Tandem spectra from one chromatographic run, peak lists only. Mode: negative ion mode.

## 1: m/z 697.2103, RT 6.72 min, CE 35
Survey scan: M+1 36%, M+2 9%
669.9551 (7), 653.1117 (13), 630.6422 (5), 618.9472 (14), 541.1186 (8), 347.9481 (100), 304.1685 (27), 207.1444 (41)

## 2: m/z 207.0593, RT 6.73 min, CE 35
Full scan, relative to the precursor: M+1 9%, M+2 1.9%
189.1283 (9), 173.1110 (100), 163.0164 (22), 74.0330 (35)

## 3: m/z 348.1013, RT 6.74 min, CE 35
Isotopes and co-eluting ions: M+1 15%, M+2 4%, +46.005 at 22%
304.0800 (83), 207.0756 (100)

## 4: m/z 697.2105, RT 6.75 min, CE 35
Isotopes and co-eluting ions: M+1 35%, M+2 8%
663.1353 (4), 653.1307 (5), 593.3602 (7), 592.7022 (9), 347.8738 (100), 304.1226 (28), 207.1297 (23)

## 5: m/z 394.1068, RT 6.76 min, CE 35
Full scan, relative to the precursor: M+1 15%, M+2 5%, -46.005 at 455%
375.9316 (10), 370.7422 (14), 348.0815 (100), 276.2259 (29), 208.0727 (9), 173.0273 (14)

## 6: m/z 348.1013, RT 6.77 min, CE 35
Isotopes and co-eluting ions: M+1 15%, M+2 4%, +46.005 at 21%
304.0541 (79), 207.0718 (100)

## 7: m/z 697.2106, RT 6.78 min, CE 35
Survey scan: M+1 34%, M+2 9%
653.0535 (5), 625.4999 (5), 618.9380 (12), 593.0829 (23), 538.0028 (4), 347.7951 (100), 303.9102 (33), 207.1024 (44)

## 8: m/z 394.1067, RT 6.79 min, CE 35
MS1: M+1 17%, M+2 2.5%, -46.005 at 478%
350.2633 (16), 349.0670 (5), 347.8608 (100), 315.9578 (4)

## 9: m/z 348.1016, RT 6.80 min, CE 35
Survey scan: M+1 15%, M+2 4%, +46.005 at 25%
304.0648 (85), 207.0540 (100)

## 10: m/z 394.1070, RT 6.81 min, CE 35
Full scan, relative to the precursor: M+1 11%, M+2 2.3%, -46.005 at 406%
375.9451 (28), 370.8616 (14), 347.8236 (100), 326.1813 (31), 219.0477 (14)

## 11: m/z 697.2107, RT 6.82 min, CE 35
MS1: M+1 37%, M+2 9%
652.9993 (13), 618.9053 (9), 592.9650 (28), 585.2205 (15), 537.9697 (12), 349.0209 (8), 347.9184 (100), 347.2938 (12), 304.2354 (31), 207.1574 (83)

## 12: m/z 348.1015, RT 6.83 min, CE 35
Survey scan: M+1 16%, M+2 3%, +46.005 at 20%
304.0963 (80), 207.0397 (100)

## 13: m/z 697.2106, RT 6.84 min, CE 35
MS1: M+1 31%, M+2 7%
652.7872 (17), 619.1600 (8), 593.1415 (11), 582.2713 (5), 538.0359 (21), 519.2816 (5), 348.0519 (100), 347.3405 (21), 304.1526 (26), 207.0946 (48)

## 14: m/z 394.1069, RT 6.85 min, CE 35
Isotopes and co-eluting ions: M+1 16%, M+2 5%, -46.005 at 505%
348.0641 (100), 347.1323 (9), 325.9598 (13), 203.0928 (9)

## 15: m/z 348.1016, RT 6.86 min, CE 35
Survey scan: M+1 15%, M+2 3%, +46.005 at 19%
304.0881 (82), 207.0710 (100)

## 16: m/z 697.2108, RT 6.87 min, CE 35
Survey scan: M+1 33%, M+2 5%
652.8931 (26), 619.0943 (25), 592.9987 (36), 537.9505 (5), 494.2704 (15), 426.0482 (5), 347.9768 (100), 347.3723 (47), 304.1051 (50), 207.1126 (62)

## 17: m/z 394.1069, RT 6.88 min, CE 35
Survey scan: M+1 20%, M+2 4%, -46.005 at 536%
376.8856 (7), 358.2459 (19), 349.7069 (6), 348.0693 (100), 316.3141 (7), 313.9104 (18)

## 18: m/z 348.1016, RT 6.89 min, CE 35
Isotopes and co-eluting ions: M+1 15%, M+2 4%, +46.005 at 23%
304.0572 (76), 207.0779 (100)

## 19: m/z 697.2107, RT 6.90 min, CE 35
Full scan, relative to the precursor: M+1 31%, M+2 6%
653.1899 (10), 619.0749 (14), 592.9442 (15), 582.1659 (8), 537.8647 (6), 515.4792 (6), 504.1895 (6), 347.7935 (100), 304.0332 (20), 207.0853 (37)

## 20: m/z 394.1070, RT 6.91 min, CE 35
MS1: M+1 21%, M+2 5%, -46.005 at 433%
376.4627 (9), 347.9241 (100), 328.2068 (17)

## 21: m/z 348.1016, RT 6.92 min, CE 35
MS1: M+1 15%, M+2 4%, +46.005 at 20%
304.1050 (78), 207.0589 (100)

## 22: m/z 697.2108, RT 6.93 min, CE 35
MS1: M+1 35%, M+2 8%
618.9853 (14), 592.8906 (16), 540.9081 (6), 347.8376 (100), 304.1099 (22), 207.0777 (48)

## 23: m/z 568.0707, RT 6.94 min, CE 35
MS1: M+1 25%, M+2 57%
347.9111 (100), 347.2192 (17), 304.1183 (28), 219.1501 (4), 207.0455 (36)

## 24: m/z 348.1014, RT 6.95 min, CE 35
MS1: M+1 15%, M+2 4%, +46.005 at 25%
304.0557 (83), 207.0763 (100)

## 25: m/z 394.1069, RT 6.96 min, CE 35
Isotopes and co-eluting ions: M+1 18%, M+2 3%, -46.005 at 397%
350.0893 (56), 347.9233 (100), 331.1896 (14), 326.0811 (14), 303.8434 (30), 298.0904 (15)

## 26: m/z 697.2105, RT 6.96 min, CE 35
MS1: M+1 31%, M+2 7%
618.9773 (6), 538.0023 (6), 347.8556 (100), 303.9600 (14), 287.3040 (4), 269.9388 (5), 207.0989 (42)

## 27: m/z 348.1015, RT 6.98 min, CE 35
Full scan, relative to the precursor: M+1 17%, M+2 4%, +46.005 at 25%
304.0888 (78), 207.0637 (100)

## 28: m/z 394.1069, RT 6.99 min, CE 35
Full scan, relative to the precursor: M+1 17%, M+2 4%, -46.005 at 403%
350.6367 (17), 347.9018 (100), 322.1676 (9), 275.8723 (19), 163.2968 (9)

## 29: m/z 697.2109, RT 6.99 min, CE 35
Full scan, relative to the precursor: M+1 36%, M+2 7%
653.1987 (9), 618.7792 (4), 593.1292 (7), 575.1022 (4), 347.8732 (100), 304.0878 (22), 207.2473 (28)

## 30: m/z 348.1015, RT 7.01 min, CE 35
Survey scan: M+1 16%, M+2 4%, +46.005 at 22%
304.0686 (88), 207.0647 (100)

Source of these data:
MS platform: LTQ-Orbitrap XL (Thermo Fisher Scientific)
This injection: a blank or control run
Project: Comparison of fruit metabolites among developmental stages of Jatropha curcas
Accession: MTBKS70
